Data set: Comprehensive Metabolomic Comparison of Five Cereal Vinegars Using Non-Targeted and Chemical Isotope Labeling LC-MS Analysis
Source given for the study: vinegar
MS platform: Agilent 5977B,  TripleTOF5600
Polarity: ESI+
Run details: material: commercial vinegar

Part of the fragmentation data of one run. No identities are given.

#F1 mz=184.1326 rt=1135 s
84.960/1.00
56.944/0.87
101.949/0.61
97.969/0.23
71.950/0.23
57.944/0.22
154.057/0.22
72.941/0.20
71.932/0.20
55.934/0.13
82.031/0.05
70.066/0.05
55.961/0.04

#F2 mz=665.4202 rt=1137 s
451.294/1.00
550.375/0.72
550.357/0.56
423.279/0.47
338.206/0.44
86.099/0.33
451.272/0.27
522.350/0.13
338.175/0.10
215.138/0.05

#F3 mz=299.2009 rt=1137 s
283.050/1.00
267.019/0.85
250.986/0.54
281.053/0.32
205.006/0.21
193.000/0.17
190.995/0.14
209.028/0.12
73.050/0.11
207.025/0.09
167.084/0.08
265.009/0.07
91.053/0.06
164.987/0.05
109.102/0.04

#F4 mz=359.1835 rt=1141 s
341.171/1.00
359.180/0.32
342.102/0.25
343.025/0.20
327.050/0.16
144.075/0.15
113.106/0.08
156.084/0.07
200.101/0.05

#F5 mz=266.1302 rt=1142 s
235.100/1.00
84.959/0.51
127.890/0.33
225.079/0.29
87.043/0.26
201.879/0.24
188.901/0.19
206.917/0.18
166.945/0.18
248.090/0.17
98.977/0.17
56.969/0.15
206.926/0.12
206.046/0.12
193.003/0.12
150.017/0.10
143.039/0.10
127.036/0.09
69.071/0.09
120.086/0.09
112.992/0.09
253.110/0.09
110.979/0.09
224.879/0.08
223.010/0.08
204.943/0.08
89.030/0.08
189.007/0.08
68.967/0.07
149.094/0.07
146.101/0.07
144.982/0.07
140.984/0.07
132.996/0.06
59.054/0.06
55.940/0.06

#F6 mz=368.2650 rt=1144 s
252.087/1.00
101.062/0.65
263.827/0.31
149.024/0.18
327.036/0.09
204.850/0.07
84.963/0.07
59.055/0.06
129.967/0.06
117.089/0.05

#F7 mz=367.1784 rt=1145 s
331.162/1.00
251.094/0.64
237.080/0.48
211.068/0.45
195.077/0.32
367.175/0.30
181.055/0.29
237.002/0.24
193.012/0.22
266.865/0.19
251.110/0.18
322.211/0.17
172.869/0.15
165.057/0.15
331.142/0.14
111.982/0.12
229.164/0.12
195.056/0.11
111.012/0.08
171.850/0.08
279.885/0.06
183.953/0.05
167.039/0.05
159.014/0.05

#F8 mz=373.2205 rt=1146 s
268.998/1.00
357.064/0.72
373.216/0.65
252.965/0.51
267.001/0.45
73.048/0.32
250.992/0.12
267.998/0.12
74.048/0.11
224.943/0.10
281.056/0.10
282.053/0.10
250.962/0.10
133.014/0.09
283.046/0.09
180.963/0.08
266.020/0.07
268.014/0.07
265.014/0.06
75.045/0.06
283.054/0.06
135.010/0.05
355.074/0.05
147.064/0.05
250.976/0.04

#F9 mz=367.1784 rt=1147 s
307.849/1.00
149.021/0.87
211.068/0.76
201.055/0.54
331.159/0.46
211.060/0.46
321.205/0.34
304.211/0.33
289.149/0.32
279.869/0.21
322.205/0.11
303.208/0.11
253.030/0.10

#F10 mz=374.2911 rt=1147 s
269.990/1.00
253.958/0.50
358.062/0.47
252.967/0.46
73.048/0.43
98.982/0.32
284.039/0.27
270.006/0.23
115.035/0.21
269.013/0.17
268.030/0.17
74.048/0.17
251.967/0.17
251.982/0.17
87.043/0.16
268.008/0.11
225.924/0.10
75.045/0.09
358.088/0.07
224.929/0.05

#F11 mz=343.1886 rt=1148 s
343.190/1.00
101.018/0.39
311.202/0.12
73.027/0.04

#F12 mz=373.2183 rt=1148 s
268.996/1.00
373.219/0.91
357.069/0.55
252.961/0.38
73.050/0.34
268.005/0.26
266.994/0.24
267.011/0.14
270.973/0.14
250.964/0.13
283.054/0.11
75.047/0.10
180.965/0.08
209.021/0.08
250.980/0.08
224.940/0.07
148.064/0.07
281.040/0.06
267.032/0.06
207.033/0.04
133.012/0.04
207.000/0.04
207.018/0.04

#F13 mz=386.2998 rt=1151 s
341.094/1.00
86.098/0.47
214.907/0.35
273.225/0.30
199.184/0.15
170.928/0.12
165.075/0.12
160.147/0.11
207.108/0.09
91.061/0.06
87.043/0.06
229.045/0.05

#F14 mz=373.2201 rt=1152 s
373.222/1.00
268.998/0.53
357.071/0.28
252.968/0.23
73.049/0.15
267.004/0.13
283.051/0.09
250.984/0.07
250.968/0.07
267.018/0.06
268.007/0.06
281.048/0.04
267.989/0.04
266.985/0.04
287.007/0.04
74.045/0.03
159.097/0.03
209.033/0.03
133.015/0.03
224.939/0.03
249.987/0.03
355.076/0.03
222.937/0.03
270.972/0.03
248.986/0.02

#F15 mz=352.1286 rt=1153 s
209.069/1.00
181.076/0.54
306.148/0.44
282.155/0.35
237.064/0.31
306.134/0.23
227.089/0.22
128.055/0.21
212.079/0.18
154.059/0.14
82.991/0.14
255.068/0.13
173.081/0.09
71.089/0.09
107.046/0.08
154.075/0.08
172.086/0.07
279.090/0.07
149.113/0.07
90.974/0.06
117.053/0.06
172.113/0.05
59.051/0.05
134.065/0.05
74.099/0.05
293.102/0.05
282.175/0.05
237.079/0.04
231.937/0.04
98.975/0.04

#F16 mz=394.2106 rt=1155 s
394.209/1.00
237.123/0.25
102.126/0.03

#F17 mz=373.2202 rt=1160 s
373.224/1.00
269.000/0.25
357.072/0.21
252.964/0.12
73.049/0.11
266.994/0.11
283.043/0.11
250.965/0.08
268.005/0.07
313.196/0.05
281.061/0.03
143.077/0.03
224.933/0.03
75.045/0.03
168.085/0.03
227.043/0.02
251.965/0.02
209.031/0.02
250.984/0.02
205.011/0.01
178.966/0.01
168.074/0.01

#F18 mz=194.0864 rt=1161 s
135.045/1.00
107.049/0.74
77.041/0.34
134.896/0.11
58.068/0.11
92.057/0.06
120.053/0.05
89.039/0.05
152.068/0.05
91.053/0.04

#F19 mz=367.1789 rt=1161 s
331.176/1.00
307.847/0.60
251.098/0.54
277.079/0.46
211.059/0.30
149.022/0.17
137.031/0.16
349.166/0.13
221.081/0.10

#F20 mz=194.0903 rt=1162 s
135.044/1.00
107.049/0.77
77.040/0.31
134.893/0.10
58.068/0.09
148.047/0.07
79.055/0.06

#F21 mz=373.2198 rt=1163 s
373.220/1.00
268.995/0.33
252.967/0.13
357.067/0.12
250.980/0.09
283.049/0.08
73.048/0.07
268.003/0.06
266.995/0.06
251.965/0.03
313.189/0.03
224.928/0.02
287.015/0.02
75.045/0.02
267.021/0.02
281.053/0.02
355.065/0.02
207.029/0.01
147.067/0.01
341.031/0.01

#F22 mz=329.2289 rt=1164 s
98.984/1.00
174.992/0.20
80.979/0.11
171.115/0.07
55.057/0.06

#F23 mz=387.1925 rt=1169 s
287.146/1.00
127.886/0.52
215.020/0.48
327.088/0.47
342.099/0.36
297.166/0.34
215.123/0.34
346.147/0.12
269.914/0.11
255.108/0.10
202.902/0.09
143.858/0.08

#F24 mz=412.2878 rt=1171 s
366.094/1.00
384.097/0.25
101.058/0.22
282.144/0.16
203.129/0.05

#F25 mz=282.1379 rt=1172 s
264.122/1.00
264.143/0.62
266.026/0.50
249.989/0.49
238.146/0.30
214.929/0.23
186.045/0.21
107.048/0.12
238.153/0.12
59.052/0.06
134.089/0.04

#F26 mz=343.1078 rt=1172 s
101.023/1.00
169.019/0.70
343.105/0.47
251.082/0.40
211.051/0.28
212.990/0.19
88.953/0.18
73.035/0.16
253.120/0.10
193.071/0.09
171.857/0.08
158.969/0.08
128.992/0.07
55.937/0.05

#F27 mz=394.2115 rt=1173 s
349.206/1.00
151.026/0.99
150.024/0.33

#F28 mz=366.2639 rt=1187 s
321.201/1.00
243.162/0.27
164.925/0.17
185.895/0.09
279.096/0.06

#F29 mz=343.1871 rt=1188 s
101.023/1.00
127.008/0.56
57.073/0.47
119.031/0.41
71.086/0.16

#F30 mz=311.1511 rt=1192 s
280.126/1.00
156.083/0.99
221.086/0.96
131.050/0.68
207.028/0.63
204.078/0.59
205.086/0.58
220.113/0.55
248.116/0.50
280.138/0.35
103.056/0.32
296.137/0.31
236.054/0.28
73.050/0.27
206.093/0.26
150.026/0.22
264.099/0.22
147.066/0.22
233.078/0.21
128.068/0.20
225.043/0.20
105.067/0.18
129.073/0.15
77.043/0.12
157.098/0.11
67.054/0.11
137.061/0.11
311.148/0.08
294.189/0.08
234.088/0.07
232.075/0.07
190.991/0.06
143.083/0.05
122.032/0.05
